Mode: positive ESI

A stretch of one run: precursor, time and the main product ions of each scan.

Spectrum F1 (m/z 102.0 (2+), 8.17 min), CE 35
59.0; 2%
60.0; 4%
61.0; 2%
81.5; 100%
83.0; 1%
85.0; 2%
90.4; 7%

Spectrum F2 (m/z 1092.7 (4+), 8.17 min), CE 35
1049.1; 14%
1051.3; 12%
1053.5; 20%
1055.8; 26%
1057.0; 13%
1057.9; 18%
1060.1; 34%
1064.4; 25%
1369.6; 11%
1375.0; 16%
1375.8; 16%
1376.4; 9%
1381.3; 46%
1382.1; 13%
1412.7; 10%
1413.6; 23%
1418.9; 100%
1419.9; 45%

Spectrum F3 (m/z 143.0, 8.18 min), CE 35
97.1; 3%
98.1; 3%
101.9; 100%
115.0; 1%
120.0; 7%
121.6; 2%
124.1; 2%
125.0; 13%

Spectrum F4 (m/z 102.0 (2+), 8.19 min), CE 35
59.0; 2%
60.0; 4%
61.0; 2%
81.5; 100%
85.0; 1%
90.5; 8%

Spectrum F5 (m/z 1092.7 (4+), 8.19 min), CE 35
1031.8; 15%
1036.5; 13%
1048.9; 15%
1053.1; 25%
1055.7; 19%
1057.7; 31%
1060.1; 45%
1061.0; 11%
1064.5; 29%
1065.3; 11%
1375.0; 15%
1375.9; 29%
1381.2; 65%
1382.1; 15%
1413.1; 34%
1414.0; 18%
1418.8; 100%
1419.6; 76%

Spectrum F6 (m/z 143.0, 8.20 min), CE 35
97.1; 3%
98.0; 3%
101.9; 100%
115.0; 2%
120.0; 6%
121.5; 1%
124.1; 2%
125.1; 14%
126.1; 1%

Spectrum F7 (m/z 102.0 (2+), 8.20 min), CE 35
59.0; 2%
60.0; 5%
61.0; 2%
81.5; 100%
85.0; 1%
90.5; 8%

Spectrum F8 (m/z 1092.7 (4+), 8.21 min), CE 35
1031.9; 8%
1053.0; 11%
1053.7; 9%
1056.1; 15%
1057.7; 27%
1060.4; 27%
1064.5; 16%
1065.1; 12%
1343.3; 8%
1364.4; 9%
1375.2; 13%
1376.1; 17%
1381.1; 33%
1381.9; 27%
1413.1; 21%
1413.9; 17%
1419.0; 100%
1419.9; 37%

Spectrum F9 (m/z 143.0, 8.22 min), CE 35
97.2; 3%
98.0; 3%
102.0; 100%
114.1; 1%
115.1; 1%
120.0; 6%
121.6; 2%
124.2; 2%
125.1; 14%

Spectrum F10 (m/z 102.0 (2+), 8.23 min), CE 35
59.0; 1%
60.0; 5%
61.0; 2%
81.5; 100%
85.0; 1%
90.4; 7%

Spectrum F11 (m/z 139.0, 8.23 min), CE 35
69.0; 5%
79.0; 4%
81.0; 10%
83.0; 9%
93.1; 12%
95.1; 21%
96.1; 23%
97.1; 35%
98.0; 100%
99.0; 5%
110.1; 14%
111.1; 42%
112.1; 4%
117.8; 5%
118.7; 5%
120.1; 14%
121.1; 89%
122.0; 12%

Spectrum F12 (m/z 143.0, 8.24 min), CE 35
97.1; 2%
98.0; 4%
101.9; 100%
114.0; 1%
115.1; 1%
120.0; 6%
121.6; 2%
124.9; 15%
126.0; 1%

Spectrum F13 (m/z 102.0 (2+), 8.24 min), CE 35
59.0; 2%
60.0; 5%
61.0; 2%
81.5; 100%
83.0; 1%
84.0; 1%
85.0; 2%
90.4; 8%

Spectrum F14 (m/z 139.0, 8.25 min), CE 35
69.0; 4%
79.1; 3%
81.0; 7%
83.1; 7%
93.0; 9%
94.0; 3%
95.1; 17%
96.1; 25%
97.1; 27%
97.9; 100%
98.9; 4%
110.1; 12%
111.0; 31%
112.1; 4%
118.4; 4%
120.0; 9%
121.1; 69%
122.0; 10%

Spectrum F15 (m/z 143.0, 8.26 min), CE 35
97.1; 3%
98.0; 3%
102.0; 100%
114.0; 1%
115.0; 1%
120.0; 7%
121.5; 2%
124.3; 3%
125.1; 12%
126.1; 1%

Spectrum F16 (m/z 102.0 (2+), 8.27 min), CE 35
59.0; 2%
60.0; 6%
61.0; 1%
81.5; 100%
83.0; 1%
85.0; 2%
90.4; 9%

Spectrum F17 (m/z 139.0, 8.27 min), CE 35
69.0; 5%
79.0; 3%
81.1; 8%
83.0; 9%
93.1; 12%
95.1; 22%
96.1; 23%
97.1; 35%
98.0; 100%
98.9; 4%
110.1; 14%
111.1; 40%
112.1; 4%
117.9; 4%
118.7; 5%
120.1; 14%
121.1; 84%
122.0; 9%

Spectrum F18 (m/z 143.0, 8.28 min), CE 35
97.2; 2%
98.0; 3%
101.9; 100%
114.1; 1%
115.1; 1%
120.0; 6%
121.5; 2%
124.0; 2%
125.0; 14%

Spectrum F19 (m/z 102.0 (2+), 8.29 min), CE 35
59.0; 2%
60.0; 6%
61.0; 2%
81.5; 100%
85.0; 1%
90.5; 7%

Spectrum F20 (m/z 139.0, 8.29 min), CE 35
69.0; 5%
79.0; 4%
81.0; 10%
83.1; 8%
93.1; 14%
95.1; 21%
96.1; 25%
97.1; 37%
98.0; 100%
98.9; 5%
110.1; 14%
111.1; 43%
112.0; 4%
117.8; 5%
118.5; 3%
120.1; 16%
121.0; 88%
122.0; 11%

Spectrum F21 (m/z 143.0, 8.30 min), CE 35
97.1; 3%
98.0; 3%
102.0; 100%
114.1; 1%
115.1; 2%
120.0; 6%
121.5; 2%
124.1; 2%
125.1; 14%

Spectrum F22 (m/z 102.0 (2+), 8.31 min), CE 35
59.0; 2%
60.0; 5%
60.9; 2%
81.5; 100%
85.0; 2%
90.4; 7%

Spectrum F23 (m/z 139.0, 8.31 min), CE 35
69.1; 6%
79.1; 4%
81.1; 10%
83.0; 10%
93.2; 13%
94.2; 4%
95.1; 23%
96.1; 25%
97.1; 34%
98.0; 100%
99.0; 5%
110.1; 16%
111.0; 38%
112.1; 5%
118.8; 4%
120.1; 13%
121.1; 88%
122.0; 10%

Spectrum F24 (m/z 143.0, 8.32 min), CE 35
97.2; 2%
98.0; 3%
102.0; 100%
113.9; 2%
115.0; 2%
120.0; 7%
121.6; 2%
124.1; 2%
125.0; 13%

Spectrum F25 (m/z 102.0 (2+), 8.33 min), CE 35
59.1; 3%
60.0; 6%
61.0; 2%
81.5; 100%
83.0; 2%
84.1; 1%
85.0; 2%
90.5; 9%

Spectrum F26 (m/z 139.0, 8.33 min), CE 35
69.1; 5%
79.0; 4%
81.1; 10%
83.1; 8%
93.1; 14%
95.1; 21%
96.1; 22%
97.1; 34%
98.0; 100%
98.9; 5%
110.1; 14%
111.1; 40%
112.1; 5%
117.8; 4%
118.7; 5%
120.1; 14%
121.1; 83%
122.0; 9%

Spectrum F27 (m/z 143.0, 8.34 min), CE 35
97.2; 2%
98.0; 3%
102.0; 100%
114.1; 1%
115.1; 1%
120.0; 6%
121.6; 2%
124.1; 2%
125.1; 12%
126.1; 1%

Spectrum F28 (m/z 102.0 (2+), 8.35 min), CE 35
59.0; 2%
60.0; 6%
61.0; 2%
81.4; 100%
82.9; 1%
85.0; 1%
90.4; 7%

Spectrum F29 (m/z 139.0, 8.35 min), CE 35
69.0; 5%
79.0; 4%
81.1; 10%
83.1; 8%
93.1; 13%
95.1; 23%
96.1; 21%
97.1; 31%
98.0; 100%
99.0; 6%
110.1; 15%
111.1; 40%
112.0; 5%
117.8; 5%
118.8; 5%
120.1; 14%
121.1; 78%
122.0; 11%

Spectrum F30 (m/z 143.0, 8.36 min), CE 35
97.1; 3%
98.0; 4%
102.0; 100%
114.1; 1%
115.1; 2%
120.0; 6%
121.6; 2%
124.1; 2%
125.0; 13%
126.1; 2%

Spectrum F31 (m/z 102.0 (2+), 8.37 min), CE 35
59.0; 2%
60.0; 6%
61.0; 2%
81.5; 100%
82.9; 1%
84.1; 1%
85.1; 2%
90.5; 9%

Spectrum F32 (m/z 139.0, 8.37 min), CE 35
69.0; 5%
79.0; 3%
81.1; 10%
83.1; 7%
93.1; 11%
95.1; 20%
96.1; 23%
97.1; 29%
98.0; 100%
98.9; 4%
110.1; 13%
111.0; 39%
112.1; 4%
117.7; 5%
118.7; 4%
120.1; 11%
121.1; 77%
122.0; 12%

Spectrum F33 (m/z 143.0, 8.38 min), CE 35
85.1; 1%
97.1; 2%
98.0; 4%
100.1; 2%
102.0; 100%
114.1; 1%
115.1; 2%
120.0; 6%
121.5; 2%
124.1; 2%
125.1; 14%
126.0; 2%

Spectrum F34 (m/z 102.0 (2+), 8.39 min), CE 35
59.0; 2%
60.0; 6%
61.0; 2%
81.6; 100%
83.1; 2%
84.2; 2%
85.1; 2%
85.9; 1%
86.6; 1%
90.5; 10%
102.0; 1%

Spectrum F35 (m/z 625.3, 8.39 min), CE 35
293.1; 1%
299.1; 3%
307.1; 3%
325.1; 33%
351.1; 7%
462.2; 100%
463.3; 1%
488.1; 9%

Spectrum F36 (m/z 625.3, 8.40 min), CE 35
299.2; 2%
307.1; 3%
325.1; 34%
351.1; 6%
462.2; 100%
463.2; 2%
488.2; 8%

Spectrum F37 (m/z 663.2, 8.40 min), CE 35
421.3; 16%
447.2; 79%
448.2; 54%
465.3; 55%
466.3; 27%
498.1; 13%
500.1; 52%
501.2; 16%
511.1; 14%
526.1; 100%
527.0; 30%
556.2; 18%
609.4; 36%
610.3; 18%
617.0; 20%
644.0; 28%
645.2; 60%
648.2; 17%

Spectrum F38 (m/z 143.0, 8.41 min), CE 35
97.2; 3%
98.0; 3%
100.1; 2%
102.0; 100%
114.1; 1%
115.0; 2%
120.0; 7%
121.6; 2%
124.1; 2%
125.0; 14%

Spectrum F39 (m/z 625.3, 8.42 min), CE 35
293.1; 1%
299.2; 3%
307.2; 3%
325.1; 34%
351.1; 7%
462.2; 100%
463.2; 2%
488.2; 10%

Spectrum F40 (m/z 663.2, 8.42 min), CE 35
421.3; 14%
447.2; 68%
448.3; 25%
465.3; 45%
466.3; 21%
500.2; 48%
511.1; 20%
525.3; 18%
526.2; 100%
527.1; 31%
555.2; 16%
609.4; 25%
610.4; 17%
644.4; 18%
645.3; 55%
646.4; 20%
647.3; 26%
648.3; 17%

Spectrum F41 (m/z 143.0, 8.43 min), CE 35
97.1; 2%
98.1; 4%
100.1; 4%
101.3; 1%
102.1; 100%
114.2; 1%
115.1; 2%
120.0; 7%
121.6; 2%
124.1; 2%
125.1; 14%
126.1; 2%

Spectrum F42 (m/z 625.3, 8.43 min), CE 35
293.2; 1%
299.2; 4%
307.1; 2%
325.1; 37%
326.1; 8%
351.1; 7%
352.1; 2%
462.2; 100%
463.1; 31%
463.8; 2%
488.2; 16%
489.2; 4%

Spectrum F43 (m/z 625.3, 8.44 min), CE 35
293.1; 1%
299.2; 3%
307.2; 3%
325.1; 37%
351.1; 9%
462.2; 100%
463.1; 2%
488.2; 14%

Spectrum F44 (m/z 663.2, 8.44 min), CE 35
447.3; 49%
448.3; 32%
465.2; 39%
466.4; 19%
500.2; 53%
511.1; 20%
525.2; 19%
526.1; 100%
527.2; 18%
556.1; 24%
609.3; 13%
610.3; 15%
617.0; 22%
644.3; 19%
645.1; 28%
646.0; 26%
647.2; 39%
648.2; 43%

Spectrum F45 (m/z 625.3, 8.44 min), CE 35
299.2; 4%
307.1; 3%
325.2; 35%
326.1; 8%
351.1; 7%
352.1; 2%
462.2; 100%
463.2; 30%
488.2; 19%
489.2; 6%

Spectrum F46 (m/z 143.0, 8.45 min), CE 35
97.1; 2%
98.0; 3%
100.2; 4%
101.9; 100%
114.1; 1%
115.0; 1%
120.0; 6%
121.6; 2%
124.1; 2%
125.1; 13%
126.0; 2%

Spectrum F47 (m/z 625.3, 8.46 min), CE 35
293.2; 1%
299.2; 3%
307.1; 3%
325.1; 34%
351.1; 9%
462.2; 100%
463.2; 2%
488.1; 22%
489.1; 1%

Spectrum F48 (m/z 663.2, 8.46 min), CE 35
447.3; 37%
448.3; 23%
465.1; 39%
500.1; 43%
501.2; 32%
511.0; 28%
525.1; 19%
526.0; 100%
527.2; 38%
543.2; 17%
556.2; 18%
609.4; 26%
616.7; 23%
644.1; 19%
645.2; 45%
647.4; 38%
648.2; 55%
649.3; 21%

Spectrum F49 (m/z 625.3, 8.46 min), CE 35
293.2; 1%
299.2; 3%
307.2; 2%
325.2; 35%
326.2; 7%
338.2; 1%
351.1; 8%
352.1; 2%
462.2; 100%
463.2; 31%
488.2; 33%
489.2; 8%

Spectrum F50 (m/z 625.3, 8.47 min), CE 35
293.1; 1%
299.2; 3%
307.1; 3%
325.1; 35%
351.1; 9%
461.5; 3%
462.2; 100%
463.1; 2%
488.1; 34%
489.1; 2%

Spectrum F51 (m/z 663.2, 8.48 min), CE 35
447.4; 35%
465.4; 29%
498.2; 13%
500.2; 47%
501.4; 26%
511.1; 14%
525.2; 19%
526.1; 100%
527.2; 19%
543.2; 14%
556.3; 15%
616.9; 15%
644.2; 14%
645.2; 56%
646.3; 16%
647.3; 25%
648.2; 81%
649.1; 15%

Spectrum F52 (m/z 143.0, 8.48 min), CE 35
97.1; 2%
98.0; 3%
100.1; 4%
101.9; 100%
114.1; 1%
115.0; 1%
120.0; 7%
121.5; 2%
124.0; 2%
125.0; 14%
126.0; 1%

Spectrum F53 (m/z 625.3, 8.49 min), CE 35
293.2; 1%
299.1; 2%
307.1; 2%
325.1; 33%
338.2; 1%
351.1; 11%
461.3; 2%
462.2; 100%
463.2; 2%
488.2; 47%
489.1; 2%

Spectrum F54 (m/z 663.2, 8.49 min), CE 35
447.3; 35%
465.3; 32%
500.2; 33%
501.2; 32%
511.1; 29%
525.1; 18%
526.1; 81%
527.2; 25%
528.3; 17%
543.1; 15%
617.0; 19%
619.3; 35%
635.3; 22%
644.3; 53%
645.3; 52%
646.2; 16%
647.3; 29%
648.2; 100%

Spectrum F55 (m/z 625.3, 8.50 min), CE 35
293.1; 1%
299.2; 3%
307.2; 2%
325.2; 31%
326.2; 7%
338.3; 1%
351.1; 9%
352.2; 3%
462.2; 100%
463.2; 28%
488.2; 63%
489.2; 18%
505.2; 1%

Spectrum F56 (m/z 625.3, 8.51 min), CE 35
201.2; 2%
293.1; 1%
299.2; 2%
307.1; 3%
325.1; 31%
338.2; 1%
351.1; 12%
462.2; 100%
463.2; 4%
488.2; 63%
489.2; 4%

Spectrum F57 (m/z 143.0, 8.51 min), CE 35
97.2; 3%
98.0; 3%
100.1; 3%
102.0; 100%
114.1; 1%
115.0; 1%
120.0; 7%
121.6; 2%
124.2; 3%
125.0; 11%
126.1; 2%

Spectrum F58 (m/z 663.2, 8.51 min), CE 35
445.3; 22%
447.2; 18%
448.3; 13%
465.3; 15%
500.2; 38%
501.3; 41%
526.1; 43%
527.2; 22%
617.0; 28%
619.2; 22%
635.1; 20%
636.3; 14%
644.5; 35%
645.3; 56%
646.4; 23%
647.3; 13%
648.2; 100%
649.2; 36%

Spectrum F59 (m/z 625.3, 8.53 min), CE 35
201.1; 1%
299.2; 2%
307.1; 3%
312.1; 1%
325.1; 31%
338.1; 1%
351.1; 12%
462.2; 100%
463.3; 3%
487.1; 1%
488.2; 73%
489.2; 3%
505.2; 1%
607.2; 1%

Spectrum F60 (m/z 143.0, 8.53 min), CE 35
97.2; 3%
98.0; 3%
100.1; 3%
102.0; 100%
114.1; 2%
115.1; 2%
120.0; 7%
121.5; 2%
124.1; 2%
125.0; 13%
126.0; 1%

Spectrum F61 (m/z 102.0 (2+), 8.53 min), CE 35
59.0; 2%
60.0; 6%
61.0; 2%
81.4; 100%
82.9; 1%
85.0; 1%
90.5; 8%

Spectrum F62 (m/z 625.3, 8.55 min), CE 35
201.1; 2%
293.1; 1%
299.2; 2%
307.1; 3%
312.1; 1%
325.1; 32%
338.1; 1%
351.1; 14%
461.5; 3%
462.2; 100%
463.2; 3%
488.1; 78%
489.1; 5%
505.2; 1%

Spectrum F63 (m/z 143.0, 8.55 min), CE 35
97.2; 2%
98.0; 3%
100.2; 2%
102.0; 100%
114.1; 1%
115.1; 1%
120.0; 6%
121.6; 2%
124.1; 2%
125.0; 13%
126.0; 1%

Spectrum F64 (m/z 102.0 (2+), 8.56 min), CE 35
59.0; 2%
60.0; 7%
61.0; 2%
81.5; 100%
85.0; 1%
90.5; 7%

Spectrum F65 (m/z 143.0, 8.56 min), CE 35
97.1; 3%
98.0; 4%
100.1; 2%
102.0; 100%
114.1; 1%
115.0; 2%
120.0; 7%
121.5; 2%
124.1; 2%
125.0; 13%
126.1; 2%

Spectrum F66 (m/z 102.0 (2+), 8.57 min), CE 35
59.0; 2%
60.0; 6%
61.0; 2%
81.5; 100%
83.0; 2%
84.2; 1%
85.1; 2%
90.5; 9%
102.0; 1%

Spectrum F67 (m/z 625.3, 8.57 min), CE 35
201.1; 2%
293.2; 1%
299.2; 2%
307.1; 2%
312.2; 1%
325.1; 31%
338.2; 1%
351.1; 12%
462.2; 100%
463.2; 3%
488.2; 75%
489.2; 3%
505.2; 1%
606.4; 2%
607.2; 2%

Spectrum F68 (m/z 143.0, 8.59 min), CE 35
85.1; 1%
97.2; 2%
98.0; 4%
100.1; 2%
102.0; 100%
114.0; 2%
115.1; 2%
120.0; 7%
121.7; 2%
124.1; 2%
125.1; 14%
126.0; 3%

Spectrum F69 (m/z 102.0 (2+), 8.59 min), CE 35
59.0; 2%
60.0; 6%
61.0; 2%
81.5; 100%
83.0; 1%
85.0; 2%
90.5; 8%
102.0; 1%

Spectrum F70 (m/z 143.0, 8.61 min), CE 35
97.2; 3%
98.0; 4%
100.1; 2%
102.0; 100%
114.2; 2%
115.1; 1%
120.0; 7%
121.6; 2%
124.1; 2%
125.0; 12%
126.0; 2%

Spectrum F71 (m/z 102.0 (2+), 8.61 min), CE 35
59.0; 2%
60.0; 6%
61.0; 2%
66.5; 1%
81.5; 100%
83.1; 1%
84.1; 1%
85.1; 2%
86.2; 1%
90.5; 8%

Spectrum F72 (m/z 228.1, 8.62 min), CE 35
95.1; 2%
97.0; 2%
109.1; 3%
111.1; 2%
119.1; 1%
151.2; 1%
155.2; 1%
175.2; 24%
187.1; 5%
192.3; 1%
193.2; 58%
209.2; 7%
210.3; 22%
211.2; 100%

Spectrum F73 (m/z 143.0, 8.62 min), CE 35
97.2; 3%
98.1; 3%
100.2; 1%
102.0; 100%
114.0; 1%
115.1; 1%
120.0; 7%
121.6; 2%
124.1; 2%
125.0; 12%

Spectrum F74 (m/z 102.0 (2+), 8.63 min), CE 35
59.0; 2%
60.0; 7%
61.0; 2%
81.5; 100%
85.0; 1%
90.4; 8%
